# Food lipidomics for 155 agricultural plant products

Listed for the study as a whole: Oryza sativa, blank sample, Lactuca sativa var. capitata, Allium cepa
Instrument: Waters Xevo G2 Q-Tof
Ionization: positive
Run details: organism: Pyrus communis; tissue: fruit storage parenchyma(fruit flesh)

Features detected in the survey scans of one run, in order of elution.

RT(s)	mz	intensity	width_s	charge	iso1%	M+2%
138	650.451	3.3e2	4	-	-	-
138	263.245	2.4e2	4	-	-	-
139	207.158	2.6e2	5	-	-	-
140	172.159	3.6e2	2	-	-	-
140	712.486	4.1e2	5	-	-	-
140	714.500	2.9e2	2	-	-	-
140	391.284	2.7e2	4	-	-	-
140	153.066	2.3e2	3	-	-	-
141	171.149	7.3e2	5	-	-	-
141	182.980	2.7e2	2	-	-	-
141	188.961	6.3e2	6	-	-	-
141	271.276	3.9e2	5	-	-	-
141	188.957	7.1e2	10	-	-	-
141	147.931	8.0e2	3	-	-	-
141	714.472	2.4e2	2	-	-	-
142	183.148	6.9e2	2	-	-	-
142	129.105	4.0e2	4	-	-	-
142	300.292	2.9e2	2	-	-	-
142	301.219	2.3e2	4	-	-	-
142	256.264	8.3e2	2	-	-	-
142	580.389	6.9e2	1	-	-	-
142	568.392	4.8e2	3	-	-	-
142	170.130	5.4e2	2	-	-	-
142	207.162	3.4e2	2	-	-	-
143	568.378	4.1e2	3	-	-	-
143	199.171	3.6e2	2	-	-	-
143	581.414	2.6e2	2	1	60	-
143	256.260	8.2e2	1	-	-	-
143	183.148	5.1e2	2	-	-	-
144	197.003	4.8e2	2	-	-	-
144	714.499	3.1e2	2	-	-	-
145	580.396	8.1e2	3	-	-	-
145	272.276	3.8e2	1	-	-	-
145	710.479	4.1e2	2	-	-	-
145	688.477	2.4e2	2	-	-	-
145	169.132	3.0e2	4	-	-	-
146	285.220	6.8e2	1	-	-	-
146	199.166	3.0e2	1	-	-	-
146	128.109	3.9e2	2	-	-	-
146	285.230	2.7e2	3	-	-	-
146	139.052	2.4e2	2	-	-	-
146	129.101	4.0e2	2	-	-	-
146	149.026	4.6e2	2	-	-	-
147	188.957	5.8e2	2	-	-	-
147	171.135	2.7e2	3	-	-	-
147	371.101	3.5e2	3	-	-	-
148	196.998	3.1e2	2	-	-	-
148	688.489	4.0e2	4	-	-	-
148	185.119	2.9e2	2	-	-	-
149	371.085	5.9e2	1	-	-	-
149	271.279	3.5e2	4	-	-	-
149	285.216	4.0e2	2	-	-	-
149	170.135	3.3e2	2	-	-	-
149	149.022	2.9e2	3	-	-	-
149	171.157	2.7e2	2	-	-	-
150	169.131	5.4e2	2	-	-	-
150	213.148	3.0e2	1	-	-	-
150	207.169	3.4e2	3	-	-	-
151	170.127	5.2e2	1	-	-	-
151	710.464	3.8e2	3	-	-	-
151	398.359	2.7e2	2	-	-	-
151	391.289	2.6e2	3	-	-	-
151	185.153	4.6e2	1	-	-	-
151	300.291	2.5e2	2	-	-	-
152	688.500	3.6e2	2	-	-	-
152	710.477	3.4e2	1	1	69	36
152	197.004	2.4e2	3	-	-	-
153	690.485	6.4e2	2	-	-	-
153	147.930	7.0e2	2	-	-	-
153	271.277	6.0e2	5	-	-	-
153	171.131	4.8e2	1	-	-	-
154	171.151	4.7e2	3	-	-	-
154	199.173	3.2e2	2	-	-	-
154	207.163	2.6e2	2	-	-	-
154	125.106	2.9e2	2	-	-	-
154	710.488	2.6e2	4	-	-	-
155	601.420	2.7e2	3	-	-	-
155	170.128	4.8e2	3	-	-	-
155	139.122	3.0e2	2	-	-	-
155	149.936	6.1e2	2	-	-	-
155	594.416	3.9e2	3	-	-	-
155	688.490	2.3e2	2	-	-	-
156	391.283	3.2e2	5	-	-	-
156	357.297	2.9e2	3	-	-	-
156	207.160	5.1e2	1	-	-	-
156	170.123	4.8e2	4	-	-	-
156	199.169	4.1e2	2	-	-	-
156	149.028	3.3e2	3	-	-	-
157	188.954	5.4e2	2	-	-	-
157	391.277	2.8e2	2	-	-	-
158	128.109	3.9e2	3	-	-	-
158	190.961	7.7e2	4	-	-	-
159	594.403	3.8e2	3	-	-	-
159	329.320	3.0e2	1	-	-	-
159	151.124	2.8e2	2	-	-	-
159	282.219	6.5e2	3	-	-	-
159	173.080	4.3e2	2	-	-	-
159	213.188	2.7e2	3	-	-	-
160	271.276	4.6e2	5	-	-	-
160	149.024	3.8e2	8	-	-	-
160	714.508	3.0e2	6	-	-	-
160	199.170	4.4e2	3	-	-	-
160	129.102	6.1e2	2	-	-	-
160	111.090	4.7e2	2	-	-	-
161	190.959	7.8e2	7	-	-	-
161	169.133	3.7e2	9	-	-	-
161	371.103	2.4e2	2	-	-	-
161	284.290	2.3e2	3	-	-	-
161	328.322	8.0e2	3	-	-	-
161	170.131	6.2e2	7	-	-	-
161	710.471	4.6e2	4	-	-	-
162	444.382	3.6e2	1	-	-	-
162	688.485	3.1e2	2	1	35	-
162	188.959	6.5e2	3	-	-	-
162	173.136	3.4e2	1	-	-	-
162	391.287	3.2e2	2	-	-	-
162	408.308	3.0e2	2	-	-	-
162	153.092	2.8e2	2	-	-	-
162	445.398	6.0e2	3	-	-	-
162	211.171	4.1e2	3	-	-	-
162	209.151	3.9e2	2	-	-	-
162	329.321	3.0e2	2	-	-	-
163	600.410	2.6e2	2	-	-	-
163	193.162	5.7e2	2	-	-	-
163	244.196	4.0e2	1	-	-	-
163	714.493	2.8e2	3	-	-	-
163	173.130	2.8e2	3	-	-	-
163	270.233	3.6e2	2	-	-	-
163	271.267	3.1e2	2	-	-	-
163	129.100	2.5e2	2	-	-	-
163	474.395	2.4e2	2	-	-	-
163	226.180	2.3e2	3	-	-	-
164	431.386	4.9e2	2	-	-	-
164	142.123	3.0e2	1	-	-	-
164	147.933	8.2e2	10	-	-	-
164	155.118	2.4e2	3	-	-	-
165	170.125	7.1e2	2	-	-	-
165	193.154	4.1e2	1	-	-	-
165	170.134	3.7e2	4	-	-	-
165	111.116	2.9e2	2	-	-	-
165	142.127	3.3e2	2	-	-	-
165	301.218	4.0e2	3	-	-	-
166	567.382	5.4e2	2	-	-	-
167	170.128	7.6e2	2	-	-	-
167	149.027	3.5e2	2	-	-	-
167	710.484	3.3e2	2	-	-	-
167	338.335	2.3e2	4	-	-	-
167	284.289	7.8e2	2	-	-	-
167	207.163	2.6e2	4	-	-	-
168	111.091	3.9e2	2	-	-	-
168	158.153	2.6e2	1	-	-	-
168	271.277	2.4e2	4	-	-	-
168	391.273	2.9e2	2	-	-	-
169	391.280	3.4e2	3	-	-	-
169	710.464	8.4e2	2	-	-	-
169	328.324	5.5e2	3	-	-	-
169	149.020	4.3e2	4	-	-	-
169	167.030	2.9e2	1	-	-	-
169	688.497	2.8e2	3	-	-	-
170	171.150	5.7e2	3	-	-	-
170	207.157	2.5e2	1	-	-	-
170	566.391	6.2e2	2	-	-	-
170	693.472	4.3e2	2	-	-	-
170	199.167	2.9e2	3	-	-	-
171	170.128	5.9e2	2	-	-	-
171	431.379	4.3e2	2	-	-	-
171	244.185	4.1e2	1	-	-	-
171	287.219	4.0e2	1	-	-	-
171	710.497	3.3e2	2	-	-	-
171	183.149	2.9e2	5	-	-	-
171	171.132	2.8e2	1	-	-	-
171	391.285	8.5e2	4	-	-	-
171	444.379	4.3e2	2	-	-	-
171	227.163	3.9e2	2	-	-	-
171	263.202	2.3e2	3	-	-	-
171	190.956	7.1e2	4	-	-	-
171	431.387	3.6e2	3	-	-	-
171	198.185	3.3e2	3	-	-	-
171	181.161	2.3e2	2	-	-	-
172	171.145	5.8e2	4	-	-	-
172	285.299	4.6e2	2	-	-	-
172	211.170	4.0e2	2	-	-	-
172	114.092	3.3e2	1	-	-	-
172	584.416	3.0e2	3	-	-	-
172	163.151	2.7e2	3	-	-	-
172	417.359	2.4e2	4	-	-	-
172	207.159	2.3e2	3	-	-	-
172	566.376	6.5e2	2	-	-	-
172	714.513	3.4e2	2	-	-	-
173	170.138	2.9e2	2	-	-	-
173	567.376	4.2e2	3	-	-	-
173	710.487	6.6e2	2	-	-	-
173	149.931	6.5e2	4	-	-	-
174	114.094	3.2e2	2	-	-	-
174	151.122	2.6e2	2	-	-	-
174	688.500	5.4e2	3	-	-	-
174	600.429	4.3e2	2	-	-	-
174	196.999	4.0e2	2	-	-	-
174	129.099	3.1e2	3	-	-	-
174	566.355	2.5e2	2	-	-	-
175	198.162	3.7e2	1	-	-	-
175	567.398	2.7e2	3	-	-	-
175	207.163	2.3e2	2	-	-	-
175	149.925	5.6e2	2	-	-	-
175	149.028	4.3e2	2	-	-	-
175	392.288	2.7e2	2	-	-	-
175	167.031	2.3e2	3	-	-	-
175	188.956	8.2e2	3	-	-	-
175	301.212	3.8e2	2	-	-	-
176	310.309	7.6e2	3	1	20	-
176	566.374	5.8e2	4	-	-	-
176	712.489	3.8e2	2	-	-	-
176	149.020	2.8e2	2	-	-	-
176	191.069	2.3e2	1	-	-	-
177	237.114	6.3e2	2	-	-	-
177	688.481	2.6e2	3	-	-	-
177	199.171	2.6e2	13	-	-	-
177	284.299	2.7e2	3	-	-	-
177	359.320	2.4e2	2	-	-	-
177	441.365	2.3e2	3	-	-	-
178	188.955	5.7e2	2	-	-	-
178	279.158	4.2e2	1	-	-	-
178	170.131	7.9e2	1	-	-	-
178	714.493	4.2e2	1	-	-	-
178	716.522	2.7e2	2	-	-	-
179	688.468	2.6e2	2	-	-	-
179	573.494	3.3e2	3	-	-	-
179	381.344	3.9e2	2	-	-	-
179	188.959	8.4e2	11	-	-	-
180	583.404	5.4e2	2	-	-	-
180	392.278	5.1e2	1	-	-	-
181	566.388	6.9e2	3	-	-	-
181	714.502	3.3e2	1	-	-	-
181	171.143	5.0e2	2	-	-	-
181	566.376	5.2e2	2	1	53	-
181	779.551	3.5e2	2	-	-	-
182	381.351	4.3e2	1	-	-	-
182	778.536	4.0e2	7	-	-	-
182	429.238	2.6e2	2	-	-	-
182	688.486	4.4e2	3	-	-	-
182	128.109	3.1e2	2	-	-	-
182	693.419	2.9e2	2	-	-	-
182	215.023	2.4e2	1	-	-	-
182	782.555	2.4e2	3	-	-	-
182	715.516	2.4e2	2	-	-	-
183	368.419	4.0e2	2	-	-	-
183	712.479	3.6e2	3	-	-	-
183	125.109	2.9e2	9	-	-	-
183	301.213	2.9e2	2	-	-	-
184	129.104	3.4e2	2	-	-	-
185	413.252	4.1e2	3	-	-	-
185	689.502	2.6e2	4	-	-	-
185	183.151	4.0e2	5	-	-	-
186	600.415	6.7e2	7	-	-	-
186	114.092	3.1e2	5	-	-	-
186	712.465	2.9e2	7	-	-	-
187	445.121	3.1e2	4	-	-	-
188	814.565	5.8e2	6	-	-	-
188	188.961	4.6e2	6	-	-	-
189	478.347	4.4e2	7	-	-	-
189	139.123	2.5e2	4	-	-	-
189	714.505	4.3e2	6	-	-	-
190	372.319	8.3e2	2	-	-	-
190	169.133	5.0e2	8	-	-	-
190	688.481	4.0e2	7	-	-	-
190	584.422	2.9e2	4	-	-	-
190	815.568	2.7e2	6	-	-	-
190	168.044	2.5e2	5	-	-	-
190	155.122	2.5e2	3	-	-	-
191	149.929	7.1e2	6	-	-	-
191	594.473	5.8e2	4	1	46	-
191	613.385	5.7e2	3	-	-	-
191	711.481	4.2e2	3	-	-	-
191	170.153	2.7e2	7	-	-	-
192	128.107	3.7e2	7	-	-	-
192	151.123	3.4e2	2	-	-	-
192	634.509	4.4e2	6	-	-	-
192	715.421	2.5e2	3	-	-	-
193	635.497	3.2e2	2	-	-	-
193	712.498	2.8e2	2	-	-	-
193	125.106	2.3e2	2	-	-	-
193	372.313	3.2e2	2	-	-	-
193	788.543	3.1e2	2	-	-	-
194	171.149	6.8e2	12	-	-	-
194	170.129	5.2e2	2	-	-	-
194	190.959	8.3e2	4	-	-	-
194	710.474	7.5e2	9	-	-	-
194	429.370	8.4e2	2	-	-	-
194	450.363	6.2e2	2	-	-	-
194	595.473	2.9e2	3	-	-	-
194	690.508	2.5e2	3	-	-	-
195	170.123	5.0e2	2	-	-	-
195	566.385	4.2e2	2	-	-	-
195	782.575	2.3e2	1	-	-	-
195	429.375	8.1e2	2	-	-	-
195	715.526	3.6e2	1	-	-	-
195	714.530	3.5e2	3	-	-	-
195	128.110	3.7e2	2	-	-	-
196	436.340	4.8e2	2	-	-	-
196	207.158	2.7e2	3	-	-	-
196	586.418	5.8e2	3	-	-	-
196	756.537	5.2e2	2	-	-	-
196	693.456	3.1e2	4	-	-	-
196	601.387	2.6e2	2	-	-	-
196	114.092	2.3e2	2	-	-	-
196	688.495	7.6e2	4	-	-	-
196	413.266	7.0e2	2	-	-	-
196	183.147	4.1e2	2	-	-	-
196	169.136	3.6e2	3	-	-	-
196	622.511	3.2e2	3	-	-	-
197	413.276	3.4e2	6	-	-	-
197	190.957	6.9e2	4	-	-	-
197	279.164	6.6e2	2	-	-	-
197	128.106	4.6e2	2	-	-	-
197	170.131	7.4e2	2	-	-	-
197	450.350	4.2e2	4	-	-	-
197	251.130	3.4e2	3	-	-	-
197	384.372	3.2e2	1	-	-	-
198	209.083	3.2e2	4	-	-	-
198	183.152	2.4e2	7	-	-	-
199	139.121	2.8e2	2	-	-	-
199	170.123	3.3e2	3	-	-	-
199	816.568	7.2e2	2	-	-	-
199	312.323	5.6e2	3	-	-	-
200	566.382	2.6e2	3	-	-	-
200	780.573	2.6e2	4	-	-	-
201	170.131	5.3e2	3	-	-	-
201	676.682	6.0e2	3	-	-	-
201	817.568	3.6e2	5	-	-	-
201	756.555	3.0e2	3	-	-	-
202	780.534	3.0e2	5	-	-	-
202	207.169	2.3e2	3	-	-	-
203	782.560	4.6e2	7	-	-	-
203	137.110	4.0e2	5	-	-	-
203	689.505	3.7e2	7	-	-	-
203	420.332	3.1e2	6	-	-	-
204	712.490	6.0e2	9	-	-	-
204	715.508	4.4e2	5	-	-	-
204	392.278	3.2e2	5	-	-	-
204	671.461	2.7e2	6	-	-	-
204	392.303	2.5e2	5	-	-	-
206	169.134	6.3e2	9	-	-	-
206	779.554	3.1e2	5	-	-	-
207	128.106	6.2e2	7	-	-	-
207	129.100	4.2e2	4	-	-	-
207	695.475	2.7e2	4	-	-	-
207	693.451	5.1e2	10	1	29	-
207	436.341	2.8e2	4	-	-	-
207	207.162	3.2e2	2	-	-	-
208	756.561	4.0e2	7	-	-	-
208	488.384	3.2e2	1	-	-	-
208	139.118	2.8e2	6	-	-	-
208	170.138	3.0e2	1	-	-	-
208	566.387	4.9e2	2	-	-	-
208	799.600	4.9e2	2	-	-	-
208	573.474	3.0e2	2	-	-	-
208	170.126	4.6e2	2	-	-	-
208	757.544	3.8e2	1	-	-	-
209	306.279	7.0e2	2	1	28	-
209	688.500	6.5e2	2	-	-	-
209	779.524	5.1e2	3	-	-	-
209	338.275	2.6e2	1	-	-	-
209	188.957	6.6e2	10	-	-	-
209	690.502	3.6e2	2	-	-	-
209	798.578	2.5e2	2	-	-	-
209	171.101	4.2e2	2	-	-	-
209	301.218	2.7e2	4	-	-	-
209	764.502	3.6e2	2	-	-	-
209	724.486	3.6e2	3	-	-	-
209	712.470	3.2e2	2	-	-	-
210	188.961	8.4e2	3	-	-	-
210	185.112	2.8e2	1	-	-	-
210	190.960	7.5e2	8	-	-	-
210	170.124	6.6e2	2	-	-	-
210	399.351	5.1e2	4	-	-	-
210	420.304	4.0e2	2	-	-	-
210	724.502	3.1e2	2	-	-	-
210	741.543	7.5e2	3	-	-	-
210	183.153	3.7e2	5	-	-	-
210	151.123	3.1e2	5	-	-	-
210	762.530	2.3e2	2	-	-	-
211	420.327	4.0e2	2	-	-	-
211	171.145	3.8e2	3	-	-	-
211	392.278	3.7e2	3	-	-	-
211	339.352	4.1e2	2	-	-	-
211	764.530	8.3e2	2	-	-	-
211	834.544	7.3e2	2	-	-	-
211	689.508	4.2e2	3	1	46	-
211	715.517	3.1e2	2	-	-	-
211	756.542	2.8e2	5	-	-	-
211	715.424	2.5e2	3	-	-	-
211	183.144	2.4e2	2	-	-	-
211	399.343	5.2e2	2	-	-	-
211	855.493	4.6e2	3	1	69	-
211	188.963	4.2e2	2	-	-	-
211	968.627	2.8e2	2	-	-	-
212	956.640	6.4e2	2	-	-	-
212	783.569	3.6e2	2	-	-	-
212	769.495	3.1e2	3	-	-	-
212	792.561	2.4e2	4	-	-	-
